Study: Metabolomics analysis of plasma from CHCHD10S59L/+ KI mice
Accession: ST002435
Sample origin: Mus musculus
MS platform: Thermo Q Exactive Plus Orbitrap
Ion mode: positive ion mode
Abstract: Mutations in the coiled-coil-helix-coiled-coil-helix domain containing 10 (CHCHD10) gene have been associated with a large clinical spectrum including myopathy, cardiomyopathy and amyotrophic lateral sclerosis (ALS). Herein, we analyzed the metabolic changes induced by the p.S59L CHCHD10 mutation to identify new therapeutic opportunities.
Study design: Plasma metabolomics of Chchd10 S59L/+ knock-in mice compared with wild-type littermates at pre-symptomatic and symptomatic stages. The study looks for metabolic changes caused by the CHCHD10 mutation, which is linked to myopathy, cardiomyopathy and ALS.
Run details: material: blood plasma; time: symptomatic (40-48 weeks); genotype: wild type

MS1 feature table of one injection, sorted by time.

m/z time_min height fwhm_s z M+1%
312.218 1.32 2.0e6 2 - -
393.167 1.32 1.9e6 2 1 23
424.365 1.32 1.4e6 2 - -
224.165 1.32 1.4e6 2 - -
177.128 1.32 1.3e6 3 - -
201.149 1.32 1.3e6 2 - -
159.117 1.32 1.2e6 2 - -
324.218 1.32 1.2e6 3 - -
201.161 1.32 1.2e6 2 - -
269.096 1.32 1.0e6 3 - -
231.106 1.32 1.0e6 2 - -
254.176 1.32 1.0e6 3 - -
306.207 1.32 9.3e5 4 - -
389.136 1.32 8.7e5 3 - -
510.225 1.32 8.4e5 4 - -
127.039 1.32 7.8e5 2 - -
365.244 1.32 6.9e5 2 - -
390.229 1.32 6.9e5 2 - -
305.187 1.32 6.1e5 2 - -
524.204 1.32 6.0e5 4 - -
325.139 1.32 5.9e5 3 - -
526.220 1.32 5.9e5 2 - -
149.133 1.33 3.3e6 2 - -
230.176 1.33 3.1e6 2 - -
137.133 1.33 2.9e6 2 - -
146.060 1.33 2.2e6 2 - -
242.176 1.33 1.9e6 3 - -
162.055 1.33 1.7e6 3 - -
166.159 1.33 1.5e6 1 - -
316.285 1.33 1.2e6 1 - -
192.066 1.33 1.2e6 2 - -
252.160 1.33 1.1e6 6 - -
286.166 1.33 1.0e6 2 - -
693.190 1.33 9.5e5 2 - -
284.150 1.33 9.3e5 2 - -
298.166 1.33 9.3e5 3 - -
316.213 1.33 8.8e5 2 - -
640.279 1.33 8.6e5 2 - -
496.209 1.33 7.9e5 2 - -
173.097 1.33 7.5e5 2 - -
302.197 1.33 7.1e5 2 - -
206.082 1.33 7.0e5 3 - -
194.154 1.33 6.9e5 1 - -
167.144 1.33 6.8e5 2 - -
421.162 1.33 6.5e5 1 - -
358.223 1.33 5.9e5 2 - -
319.130 1.33 5.6e5 2 - -
336.182 1.33 5.5e5 2 - -
405.192 1.33 5.4e5 6 - -
178.087 1.33 5.3e5 4 - -
744.299 1.33 5.2e5 2 - -
169.123 1.33 3.1e6 2 - -
199.145 1.33 2.6e6 3 - -
85.066 1.33 2.3e6 4 - -
229.144 1.33 1.9e6 2 - -
502.375 1.33 1.7e6 2 - -
373.141 1.33 1.6e6 3 - -
131.086 1.33 1.5e6 4 - -
357.174 1.33 1.4e6 1 - -
345.146 1.33 1.1e6 5 - -
208.061 1.33 1.1e6 1 - -
112.076 1.33 1.0e6 6 - -
313.119 1.33 9.2e5 2 - -
192.139 1.33 9.2e5 2 - -
252.143 1.33 9.1e5 5 - -
268.228 1.33 8.8e5 2 - -
377.172 1.33 8.1e5 2 - -
285.218 1.33 8.1e5 1 - -
314.197 1.33 7.4e5 3 - -
160.076 1.33 7.2e5 2 - -
300.181 1.33 6.3e5 3 - -
193.123 1.34 3.9e6 2 - -
133.102 1.34 3.0e6 3 - -
181.026 1.34 2.9e6 2 - -
164.144 1.34 2.8e6 2 - -
163.112 1.34 2.6e6 2 - -
151.112 1.34 2.5e6 2 - -
250.142 1.34 2.4e6 2 - -
114.092 1.34 2.3e6 2 - -
211.133 1.34 2.2e6 2 - -
175.112 1.34 1.3e6 3 - -
69.070 1.34 1.2e6 3 - -
176.107 1.34 1.2e6 2 - -
126.092 1.34 1.1e6 1 - -
187.133 1.34 1.1e6 2 - -
309.182 1.34 8.2e5 1 - -
340.213 1.34 7.1e5 3 - -
288.181 1.34 7.1e5 4 - -
284.186 1.34 6.4e5 5 - -
607.313 1.34 5.9e5 2 - -
70.066 1.34 5.4e5 2 - -
180.139 1.34 2.3e6 2 - -
482.406 1.34 1.3e6 2 - -
258.171 1.34 1.0e6 2 - -
145.102 1.34 1.8e6 3 - -
179.107 1.34 1.1e6 4 - -
270.171 1.34 9.2e5 3 - -
72.045 1.34 9.1e5 2 - -
289.065 1.34 7.6e5 2 - -
240.160 1.34 6.8e5 5 - -
